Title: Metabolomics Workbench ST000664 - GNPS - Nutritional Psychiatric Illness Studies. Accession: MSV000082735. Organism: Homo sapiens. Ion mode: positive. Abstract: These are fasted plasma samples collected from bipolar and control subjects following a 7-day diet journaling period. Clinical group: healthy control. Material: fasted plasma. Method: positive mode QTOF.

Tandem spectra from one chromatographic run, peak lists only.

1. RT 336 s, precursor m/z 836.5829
strong (>30%): 778.5349
medium (5-30%): 184.0731 651.5287 836.5844

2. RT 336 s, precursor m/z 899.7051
strong (>30%): 453.3337 899.7090
medium (5-30%): 453.3928 705.5223
weak (<5%): 187.0347 882.6283

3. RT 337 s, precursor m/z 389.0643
strong (>30%): 195.0363
medium (5-30%): 116.9683 371.0540 389.0659
weak (<5%): 134.9793

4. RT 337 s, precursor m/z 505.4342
strong (>30%): 59.0630 505.4388
medium (5-30%): 167.0726 470.3843
weak (<5%): 209.0826 445.3689

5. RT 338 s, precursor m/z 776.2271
strong (>30%): 355.0679 371.1011 593.4490 717.4440 776.2283
medium (5-30%): 184.0743 281.0526 341.0202 429.0876 445.1206

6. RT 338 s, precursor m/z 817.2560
strong (>30%): 817.2568
medium (5-30%): 59.0640 219.1754 564.3477 759.5841 800.5192
weak (<5%): 184.0728 688.3900 759.5498 799.0863

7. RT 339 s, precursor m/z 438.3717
strong (>30%): 239.1515 421.3390 421.3548 438.3705
medium (5-30%): 59.0626 89.0635 133.0851 149.0163 172.0421

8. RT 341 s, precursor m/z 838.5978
strong (>30%): 780.5476
medium (5-30%): 184.0737 578.5198 753.5264 838.6016

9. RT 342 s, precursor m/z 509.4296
strong (>30%): 59.0632 509.4318
medium (5-30%): 262.2498 263.2543 409.3382 448.9903 451.3768 491.4574 491.4735 492.2927

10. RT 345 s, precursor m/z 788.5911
strong (>30%): 730.5347
medium (5-30%): 184.0736 788.5875

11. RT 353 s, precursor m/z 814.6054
strong (>30%): 756.5514
medium (5-30%): 184.0735 814.6030

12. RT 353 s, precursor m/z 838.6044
strong (>30%): 780.5496
medium (5-30%): 184.0734 838.6039

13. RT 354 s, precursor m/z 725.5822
strong (>30%): 542.4889 666.4821

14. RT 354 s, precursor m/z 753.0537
strong (>30%): 184.0731 703.5732 725.5559
medium (5-30%): 542.4833 619.4695 666.4873 743.4755 753.0434
weak (<5%): 743.4532

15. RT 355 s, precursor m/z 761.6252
strong (>30%): 184.0742 703.5726
medium (5-30%): 761.6233

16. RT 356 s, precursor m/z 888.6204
strong (>30%): 830.5664
medium (5-30%): 184.0739 628.5354 888.6151

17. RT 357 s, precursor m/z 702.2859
strong (>30%): 184.0742
medium (5-30%): 185.0770 341.0223 355.0720 371.0965

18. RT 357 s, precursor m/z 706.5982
strong (>30%): 184.0737 185.0768 186.0784
weak (<5%): 187.0818 688.5677

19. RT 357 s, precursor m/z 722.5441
strong (>30%): 722.5489
medium (5-30%): 502.5048 520.5043 693.0122
weak (<5%): 184.0727 264.2687 462.8030 638.4343 656.4235 682.4503

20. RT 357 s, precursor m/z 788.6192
strong (>30%): 788.6244
medium (5-30%): 184.0736 603.5324 730.5419
weak (<5%): 647.5035 770.6138 780.5521

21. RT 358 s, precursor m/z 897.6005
strong (>30%): 703.5732
medium (5-30%): 184.0737 897.5988

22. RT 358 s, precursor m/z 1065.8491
strong (>30%): 703.5721 725.5505
medium (5-30%): 184.0726 666.4741 1065.8444

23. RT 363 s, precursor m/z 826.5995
strong (>30%): 768.5512 826.5952
medium (5-30%): 184.0741

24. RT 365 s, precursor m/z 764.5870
strong (>30%): 706.5359
medium (5-30%): 184.0733 623.5024

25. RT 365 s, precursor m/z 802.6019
strong (>30%): 744.5518
medium (5-30%): 184.0734 219.1733 619.4673 743.4610

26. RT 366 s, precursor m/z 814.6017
strong (>30%): 756.5519
medium (5-30%): 184.0737 814.6027

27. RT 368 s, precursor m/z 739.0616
strong (>30%): 556.5013 597.4868 598.4864 666.4820 680.4995 692.4952 725.5548 726.5524
medium (5-30%): 543.4901 568.5013

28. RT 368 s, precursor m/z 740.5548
strong (>30%): 599.5010 740.5513
medium (5-30%): 184.0733
weak (<5%): 557.5081 681.4976

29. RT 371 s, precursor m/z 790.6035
strong (>30%): 732.5506
medium (5-30%): 184.0733 790.6027

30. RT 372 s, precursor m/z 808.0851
strong (>30%): 184.0735
medium (5-30%): 185.0765
weak (<5%): 125.0001

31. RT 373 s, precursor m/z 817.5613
strong (>30%): 806.5634
medium (5-30%): 184.0735 645.4833 759.5679 769.4734 807.5736 808.5742 809.5780 810.5770

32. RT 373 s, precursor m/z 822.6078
strong (>30%): 764.5519 822.5967
medium (5-30%): 184.0730

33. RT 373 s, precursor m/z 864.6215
strong (>30%): 806.5643
medium (5-30%): 184.0737 864.6187

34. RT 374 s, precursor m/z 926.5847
strong (>30%): 732.5505
medium (5-30%): 184.0733 926.5754

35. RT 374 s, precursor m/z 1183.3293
strong (>30%): 732.5486 754.5302 806.5679 828.5497 1183.3264
medium (5-30%): 184.0748 717.5917 718.5972 807.5680 829.5454

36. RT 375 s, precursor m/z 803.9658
strong (>30%): 184.0735 782.5653 783.5687 784.5693
medium (5-30%): 185.0765 621.4813 745.4745

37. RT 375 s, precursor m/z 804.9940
strong (>30%): 184.0731 621.4809 622.4883 745.4738 746.4759 782.5641 783.5655 784.5720 785.5747
medium (5-30%): 185.0767

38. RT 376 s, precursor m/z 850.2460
strong (>30%): 355.0699 371.1015 850.2506
medium (5-30%): 266.9992 281.0497 341.0138 429.0865 445.1206 792.5712 815.2252

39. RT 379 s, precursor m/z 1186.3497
strong (>30%): 758.5634 782.5679 783.5647 808.5793
medium (5-30%): 184.0742 759.5689 784.5895 806.5635 807.5629 832.5775

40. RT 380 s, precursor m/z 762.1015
strong (>30%): 184.0733 185.0764 186.0776
medium (5-30%): 187.0813 760.5731
weak (<5%): 125.0003

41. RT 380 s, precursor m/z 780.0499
strong (>30%): 184.0733 758.5650 759.5693 760.5711
medium (5-30%): 185.0760 597.4825 721.4764

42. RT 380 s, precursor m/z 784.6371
strong (>30%): 184.0732 185.0764
medium (5-30%): 186.0780 782.0515
weak (<5%): 125.0003

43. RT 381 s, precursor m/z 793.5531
strong (>30%): 184.0731 759.5681 760.5718 782.5654
medium (5-30%): 185.0770 745.4805 758.5613 761.5718 780.5450 783.5704

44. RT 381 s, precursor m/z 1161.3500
strong (>30%): 758.5650 782.5649
medium (5-30%): 184.0734 759.5674 780.5462 781.5480 783.5648 805.5528 806.5598 1161.3394

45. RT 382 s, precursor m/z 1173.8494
strong (>30%): 758.5629 782.5664 783.5672
medium (5-30%): 184.0746 759.5714 780.5479 781.5543 806.5604 808.5861 1173.8374

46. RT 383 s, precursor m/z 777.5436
strong (>30%): 777.5406
medium (5-30%): 478.3305 502.3270 575.5024 579.5352 649.4200 758.5660
weak (<5%): 184.0729 443.2556 737.4436

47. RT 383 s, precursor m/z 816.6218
strong (>30%): 758.5654
medium (5-30%): 184.0737 816.6185

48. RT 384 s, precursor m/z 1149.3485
strong (>30%): 758.5664 782.5664
medium (5-30%): 184.0733 759.5688 780.5495 781.5488 1149.3401
weak (<5%): 783.5691

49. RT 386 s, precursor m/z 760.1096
strong (>30%): 184.0733 185.0763
medium (5-30%): 125.0002 186.0777

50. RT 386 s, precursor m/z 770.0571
strong (>30%): 184.0732 580.5341 581.5358 758.5617 759.5662
medium (5-30%): 579.5309 597.4813 721.4747 722.4752 770.0596

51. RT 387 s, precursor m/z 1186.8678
strong (>30%): 758.5634 782.5613 784.5800 806.5604 808.5774
medium (5-30%): 184.0736 759.5678 780.5402 807.5725 809.5871

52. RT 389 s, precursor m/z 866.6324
strong (>30%): 808.5815
medium (5-30%): 184.0735 866.6346

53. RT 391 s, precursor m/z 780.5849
strong (>30%): 184.0737 758.5662 759.5698
medium (5-30%): 575.5014 597.4824 721.4761 760.5735
weak (<5%): 185.0767

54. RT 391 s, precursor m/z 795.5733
strong (>30%): 579.5322 784.5820 795.5768
medium (5-30%): 184.0733 623.4995 747.4930 778.5563 785.5822 786.5908 787.5889

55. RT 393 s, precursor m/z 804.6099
strong (>30%): 184.0736 746.5642 784.5820
medium (5-30%): 621.4856 745.4766 782.5692 783.5732 785.5815

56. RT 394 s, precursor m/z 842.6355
strong (>30%): 784.5800
medium (5-30%): 184.0735 842.6332

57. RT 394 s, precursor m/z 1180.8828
strong (>30%): 758.5645 784.5818 785.5858
medium (5-30%): 184.0731 759.5682
weak (<5%): 786.5907

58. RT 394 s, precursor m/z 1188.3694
strong (>30%): 784.5816 808.5798
medium (5-30%): 184.0731 785.5848 786.5887 806.5621 807.5668 809.5873 1188.3547
weak (<5%): 772.5823

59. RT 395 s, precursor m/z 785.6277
strong (>30%): 184.0738 185.0765
medium (5-30%): 125.0006 184.9635 783.0658
weak (<5%): 86.0985 497.3433

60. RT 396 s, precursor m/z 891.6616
strong (>30%): 549.5389 833.5865 873.6453 891.6530
medium (5-30%): 184.0738 265.2713 531.5234 548.5358 567.5437 792.5809

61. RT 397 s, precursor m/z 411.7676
strong (>30%): 345.2107
medium (5-30%): 124.9971 319.1931 346.2089 411.7667
weak (<5%): 163.0145

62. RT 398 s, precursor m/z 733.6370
strong (>30%): 184.0737 185.0768
medium (5-30%): 186.0779 715.6019

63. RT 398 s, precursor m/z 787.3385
strong (>30%): 184.0739 185.0765 772.5789 784.5789
medium (5-30%): 186.0782 773.5885 785.5867
weak (<5%): 785.0616

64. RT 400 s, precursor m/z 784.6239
strong (>30%): 184.0741
medium (5-30%): 125.0013 496.3393 782.0641
weak (<5%): 184.9636

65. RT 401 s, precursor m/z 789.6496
strong (>30%): 184.0738 731.6013
medium (5-30%): 730.4819 772.5779 784.5847
weak (<5%): 606.4929

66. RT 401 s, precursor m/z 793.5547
strong (>30%): 184.0743 735.5705 784.5809
medium (5-30%): 185.0773 652.5353 734.5641 785.5863

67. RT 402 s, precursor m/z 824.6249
strong (>30%): 766.5723
medium (5-30%): 184.0740

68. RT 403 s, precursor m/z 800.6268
strong (>30%): 742.5721
medium (5-30%): 184.0738

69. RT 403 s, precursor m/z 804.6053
strong (>30%): 184.0739 746.5837
medium (5-30%): 621.4874 745.4771 784.5812
weak (<5%): 619.5630 760.5635

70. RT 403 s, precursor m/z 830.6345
strong (>30%): 772.5813
medium (5-30%): 184.0731 647.4973
weak (<5%): 771.4988

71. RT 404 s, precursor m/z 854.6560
strong (>30%): 796.5875
medium (5-30%): 184.0746 854.6451

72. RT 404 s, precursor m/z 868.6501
strong (>30%): 810.5970
medium (5-30%): 184.0742 868.6489

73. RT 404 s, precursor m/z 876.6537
strong (>30%): 818.6022
medium (5-30%): 184.0738 876.6516
weak (<5%): 761.5833 779.5640

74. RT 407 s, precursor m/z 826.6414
strong (>30%): 768.5848
medium (5-30%): 184.0739 826.6412

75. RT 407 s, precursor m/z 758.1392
strong (>30%): 184.0738
weak (<5%): 185.0768

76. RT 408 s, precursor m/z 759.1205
strong (>30%): 184.0739
medium (5-30%): 185.0769

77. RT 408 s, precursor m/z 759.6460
strong (>30%): 184.0739
medium (5-30%): 185.0766

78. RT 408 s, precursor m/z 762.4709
strong (>30%): 184.0733 185.0764
medium (5-30%): 125.0002 186.0780 760.1394

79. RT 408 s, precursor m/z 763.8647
strong (>30%): 184.0739 185.0769 186.0783
weak (<5%): 187.0809 761.1384

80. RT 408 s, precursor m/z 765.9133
strong (>30%): 184.0732 186.0777 580.5314
medium (5-30%): 185.0765 187.0770 625.5121 625.5383 761.5848 762.6046
weak (<5%): 579.5316

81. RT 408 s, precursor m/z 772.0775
strong (>30%): 184.0732 760.5795 761.5831
medium (5-30%): 185.0762 599.4951 600.5044 723.4902 724.4910 762.5876 772.0757

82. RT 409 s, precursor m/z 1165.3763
strong (>30%): 760.5793 810.5994
medium (5-30%): 184.0735 761.5881 1165.3682
weak (<5%): 762.5826 811.6158

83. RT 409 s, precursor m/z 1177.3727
strong (>30%): 760.5830 834.5968
medium (5-30%): 184.0739 761.5875
weak (<5%): 835.5980

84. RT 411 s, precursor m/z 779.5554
strong (>30%): 779.5565
medium (5-30%): 478.3281 504.3428 577.5179 760.5798
weak (<5%): 184.0736 596.5362 651.4346 720.5270 761.5861

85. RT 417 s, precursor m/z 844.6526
strong (>30%): 786.5962
medium (5-30%): 184.0735 844.6470

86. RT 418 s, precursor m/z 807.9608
strong (>30%): 184.0737 786.5992 787.6021
medium (5-30%): 185.0765 788.6034

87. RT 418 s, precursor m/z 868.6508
strong (>30%): 810.5975
medium (5-30%): 184.0737 868.6517

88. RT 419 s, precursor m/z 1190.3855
strong (>30%): 786.5988 808.5796 1190.3811
medium (5-30%): 184.0732 760.5836 774.5980 787.6046 809.5847 810.5948 811.5986

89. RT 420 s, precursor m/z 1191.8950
strong (>30%): 786.5981 787.6001 810.5957 811.5984
medium (5-30%): 184.0733 788.6040 808.5787 809.5807 1191.8829

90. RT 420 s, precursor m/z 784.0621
strong (>30%): 184.0734
weak (<5%): 185.0760

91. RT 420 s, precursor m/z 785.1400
strong (>30%): 184.0733
medium (5-30%): 185.0766 760.5745 761.5823 782.5620 783.5674

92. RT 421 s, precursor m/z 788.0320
strong (>30%): 184.0733
medium (5-30%): 125.0005 185.0765 785.0697

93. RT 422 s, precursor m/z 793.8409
strong (>30%): 652.5362
medium (5-30%): 184.0739 651.5319 760.5824 782.5801 783.5919 784.5836 786.5998
weak (<5%): 787.6037

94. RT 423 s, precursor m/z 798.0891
strong (>30%): 184.0734 786.5964 787.6002
medium (5-30%): 185.0770 625.5152 626.5165 749.5116 750.5084 788.5970 798.0867

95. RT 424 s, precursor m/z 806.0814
strong (>30%): 806.0745
medium (5-30%): 184.0739 502.3292 506.3579 784.5800 786.6009
weak (<5%): 503.3280 603.5342 663.9422 787.5994

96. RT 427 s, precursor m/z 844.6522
strong (>30%): 786.5967
medium (5-30%): 184.0740 844.6491

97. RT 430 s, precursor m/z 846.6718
strong (>30%): 788.6047
medium (5-30%): 184.0735 787.5978

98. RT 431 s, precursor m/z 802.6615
strong (>30%): 744.5870
medium (5-30%): 184.0733

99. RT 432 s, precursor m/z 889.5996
strong (>30%): 219.1746 799.5080 889.6088
medium (5-30%): 362.1674 524.2703 581.3464 686.3746 742.4430 743.4456 812.6157

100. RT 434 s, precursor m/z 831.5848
strong (>30%): 773.6197 831.5881
medium (5-30%): 184.0741 528.3397 604.5269 814.6203
weak (<5%): 185.0778 648.5344 772.5604 813.6271
